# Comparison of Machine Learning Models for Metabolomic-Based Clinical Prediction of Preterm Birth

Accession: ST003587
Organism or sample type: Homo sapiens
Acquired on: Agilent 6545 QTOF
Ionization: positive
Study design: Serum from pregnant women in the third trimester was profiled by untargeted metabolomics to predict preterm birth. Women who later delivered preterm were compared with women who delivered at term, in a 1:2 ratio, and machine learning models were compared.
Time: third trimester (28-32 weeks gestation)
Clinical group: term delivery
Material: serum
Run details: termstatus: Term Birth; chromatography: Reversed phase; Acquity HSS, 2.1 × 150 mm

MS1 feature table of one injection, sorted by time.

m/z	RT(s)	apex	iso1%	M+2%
355.125	355	9.8e2	-	-
551.301	356	1.5e3	26	-
273.166	356	3.2e3	12	-
243.120	357	5.7e2	-	-
343.172	357	5.0e2	-	-
625.375	357	3.2e3	26	-
149.060	357	2.1e3	-	-
211.095	357	9.1e2	-	-
105.033	358	6.7e2	-	-
373.218	358	5.2e2	-	-
152.017	358	1.3e3	-	-
327.176	358	5.1e2	-	-
289.140	359	9.1e2	-	-
279.156	359	7.9e2	-	-
177.007	359	5.0e2	-	-
139.111	359	1.0e3	-	-
157.122	359	5.5e2	-	-
287.181	359	5.3e2	-	-
595.327	359	9.6e2	29	-
333.143	360	2.4e3	18	-
195.099	360	2.1e3	13	-
346.195	360	1.3e3	-	-
243.156	360	1.5e3	-	-
262.141	360	7.2e2	-	-
337.124	360	3.2e3	14	-
144.138	360	1.3e3	-	-
217.081	360	5.6e2	-	-
125.541	360	5.1e2	-	-
209.077	361	8.0e2	-	-
283.114	361	1.9e3	-	-
318.130	361	7.2e2	-	-
669.401	362	1.5e3	-	-
188.105	362	5.2e2	-	-
458.330	362	5.0e2	-	-
295.150	363	1.1e3	-	-
149.023	363	6.8e2	-	-
271.150	363	2.0e3	-	-
341.155	363	7.4e2	-	-
417.244	363	5.2e2	-	-
181.121	363	9.6e2	-	-
295.189	363	9.2e2	-	-
231.098	363	5.8e2	-	-
261.108	364	8.5e2	-	-
368.710	364	6.0e2	-	-
639.354	364	6.9e2	-	-
227.089	364	5.8e2	-	-
235.130	365	1.6e3	-	-
177.148	365	5.1e2	-	-
713.427	365	7.0e2	-	-
143.054	365	6.8e2	-	-
368.208	365	1.7e3	-	-
223.093	365	1.5e3	-	-
111.080	365	1.1e3	-	-
389.213	365	5.5e2	-	-
291.117	366	1.6e3	-	-
163.567	366	1.5e3	-	-
247.153	366	1.2e3	-	-
313.161	366	6.5e2	-	-
285.100	366	6.3e2	-	-
167.106	366	5.9e2	-	-
317.192	366	2.0e3	-	-
315.155	366	1.3e3	-	-
257.135	367	5.4e2	-	-
502.356	367	5.1e2	-	-
172.133	367	1.1e3	-	-
390.221	367	1.3e3	38	-
287.146	368	8.7e2	-	-
255.120	368	1.3e3	-	-
433.239	369	8.5e2	-	-
263.124	369	6.3e2	-	-
185.116	369	8.5e2	-	-
339.176	369	7.7e2	-	-
192.099	369	6.9e2	-	-
287.182	369	9.2e2	-	-
141.554	369	8.8e2	-	-
461.270	369	5.4e2	-	-
295.114	370	1.0e3	-	-
301.161	370	7.0e2	-	-
412.234	370	9.8e2	50	-
293.134	370	1.9e3	23	-
315.176	371	5.9e2	-	-
285.094	371	1.8e3	-	-
208.094	372	1.8e3	-	-
233.076	372	8.0e2	-	-
347.158	372	5.7e2	-	-
309.165	372	5.3e2	-	-
158.003	372	5.1e2	-	-
211.094	372	1.7e3	-	-
134.546	372	7.9e2	-	-
375.197	372	5.2e2	-	-
267.156	372	5.2e2	-	-
312.177	373	5.4e2	-	-
318.130	373	1.0e3	-	-
477.265	373	1.5e3	-	-
265.140	373	1.0e3	-	-
361.218	374	1.3e3	-	-
325.161	374	5.0e2	-	-
434.247	374	8.9e2	53	-
241.140	374	6.7e2	-	-
302.231	375	6.8e2	-	-
331.174	375	5.1e2	-	-
305.134	376	1.1e3	-	-
456.260	376	6.3e2	-	-
180.048	376	1.4e3	-	-
237.109	377	2.3e3	15	-
231.098	377	6.4e2	-	-
233.114	377	1.6e3	-	-
337.124	377	8.2e2	-	-
205.083	378	1.9e3	-	-
521.291	378	1.3e3	-	-
355.171	378	6.4e2	-	-
640.393	378	1.2e3	-	-
264.156	378	7.5e2	-	-
321.129	378	5.0e2	-	-
267.120	379	2.7e3	11	-
303.119	379	3.2e3	15	-
227.126	379	5.8e2	-	-
179.104	379	6.0e2	-	-
565.317	380	1.3e3	-	-
242.175	380	1.1e3	-	-
105.033	380	8.0e2	-	-
239.124	380	7.5e2	-	-
303.083	380	3.4e3	11	-
223.094	380	1.6e3	-	-
247.093	380	8.8e2	-	-
285.167	380	8.7e2	-	-
405.244	380	7.1e2	-	-
241.104	380	5.3e2	-	-
133.065	380	5.6e2	-	-
341.155	381	2.5e3	16	-
149.060	381	5.8e2	-	-
217.081	381	5.1e2	-	-
261.109	381	2.2e3	13	-
353.203	381	2.2e3	34	-
499.249	381	1.8e3	27	-
326.981	381	5.8e2	-	-
223.130	381	5.4e2	-	-
683.417	381	2.6e3	26	-
323.145	381	6.5e2	-	-
363.215	382	7.6e2	-	-
253.104	382	5.5e2	-	-
209.114	382	2.0e3	-	-
279.156	383	7.7e2	-	-
222.146	383	2.7e3	-	-
252.156	383	1.6e3	18	-
609.343	383	1.1e3	26	-
727.442	383	1.1e3	-	-
375.216	384	2.5e3	39	-
235.094	384	1.8e3	-	-
292.189	384	7.8e2	-	-
389.249	386	2.1e3	-	-
397.229	386	2.4e3	-	-
252.122	386	1.5e3	-	-
342.106	386	9.9e2	-	-
653.369	387	8.9e2	40	-
134.096	387	8.6e2	-	-
329.156	387	5.3e2	-	-
397.731	387	9.8e2	-	-
122.096	387	8.1e2	-	-
243.156	387	3.0e3	12	-
293.135	387	2.4e3	14	-
771.469	388	6.5e2	45	-
309.130	388	2.5e3	13	-
195.099	388	8.2e2	-	-
495.218	388	6.5e2	-	-
433.275	389	2.7e3	21	-
265.104	389	6.6e2	-	-
697.395	389	5.6e2	-	-
340.208	389	1.9e3	16	-
246.243	389	1.7e3	-	-
241.104	390	6.7e2	-	-
408.251	390	5.1e2	-	-
419.242	391	2.2e3	36	-
238.177	391	2.2e3	15	-
339.176	391	1.6e3	20	-
214.143	391	6.2e2	-	-
382.205	392	7.6e2	-	-
314.231	392	5.5e2	-	-
302.031	392	5.8e2	-	-
219.174	393	7.1e2	-	-
287.182	393	1.5e3	-	-
404.219	393	7.7e2	-	-
219.097	393	7.5e2	-	-
441.255	393	1.6e3	46	-
157.122	393	6.4e2	-	-
463.268	394	1.3e3	44	-
275.124	394	5.1e2	-	-
237.145	394	1.8e3	-	-
235.093	395	1.4e3	-	-
178.099	395	1.0e3	-	-
205.122	395	5.3e2	-	-
121.089	395	1.1e3	-	-
148.112	395	2.7e3	11	-
216.099	395	2.1e3	-	-
277.176	395	5.2e2	-	-
267.120	396	1.6e3	-	-
485.281	397	9.5e2	47	-
370.258	397	5.6e2	-	-
233.115	397	3.3e3	13	-
224.127	397	2.4e3	15	-
